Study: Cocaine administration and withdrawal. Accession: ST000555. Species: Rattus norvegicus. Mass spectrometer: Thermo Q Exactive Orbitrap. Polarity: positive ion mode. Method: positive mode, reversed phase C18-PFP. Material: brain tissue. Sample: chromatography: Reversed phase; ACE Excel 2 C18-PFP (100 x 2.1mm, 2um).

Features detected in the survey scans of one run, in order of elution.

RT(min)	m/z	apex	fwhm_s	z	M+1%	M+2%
2.06	386.2	2.0e5	2	1	6	-
2.06	316.3	1.8e5	2	1	20	-
2.07	342.0	1.7e5	2	1	19	-
2.08	189.2	2.1e5	2	1	13	-
2.09	418.0	2.1e5	2	1	27	-
2.10	438.9	1.8e5	3	-	-	-
2.10	95.9	2.3e5	2	-	-	-
2.12	238.2	1.8e5	2	-	-	-
2.12	625.5	1.2e6	2	-	-	-
2.13	469.4	2.0e6	2	-	-	-
2.13	375.8	6.7e5	2	-	-	-
2.14	403.1	1.8e5	2	1	25	-
2.15	162.1	2.2e5	2	-	-	-
2.16	316.1	2.2e5	2	1	19	-
2.18	227.2	2.0e5	7	-	-	-
2.20	367.1	9.6e5	2	1	19	3
2.21	210.1	1.6e7	1	1	13	2
2.21	419.0	5.8e5	1	1	35	8
2.21	418.3	2.8e5	1	-	-	-
2.22	209.3	1.7e6	2	-	-	-
2.22	196.1	1.0e6	2	1	12	-
2.22	404.9	5.3e5	1	1	19	-
2.22	414.0	3.8e5	2	1	30	-
2.22	399.9	2.9e5	2	1	26	-
2.23	707.0	2.0e5	2	1	23	-
2.24	205.1	3.3e7	2	1	11	1
2.24	408.9	2.4e6	2	1	22	4
2.24	188.2	2.8e5	2	1	16	-
2.24	471.8	2.0e5	2	1	44	-
2.25	256.0	2.2e5	2	1	15	-
2.26	96.2	2.5e5	3	-	-	-
2.27	431.1	1.8e5	2	-	-	-
2.28	495.0	2.1e5	2	-	-	-
2.29	465.0	8.3e5	2	-	-	-
2.29	696.5	2.2e5	2	1	18	-
2.30	316.2	1.7e5	2	1	19	-
2.31	459.6	2.5e5	3	-	-	-
2.31	612.3	1.8e5	2	1	23	-
2.35	507.9	1.9e5	3	-	-	-
2.37	130.2	3.1e6	2	1	9	-
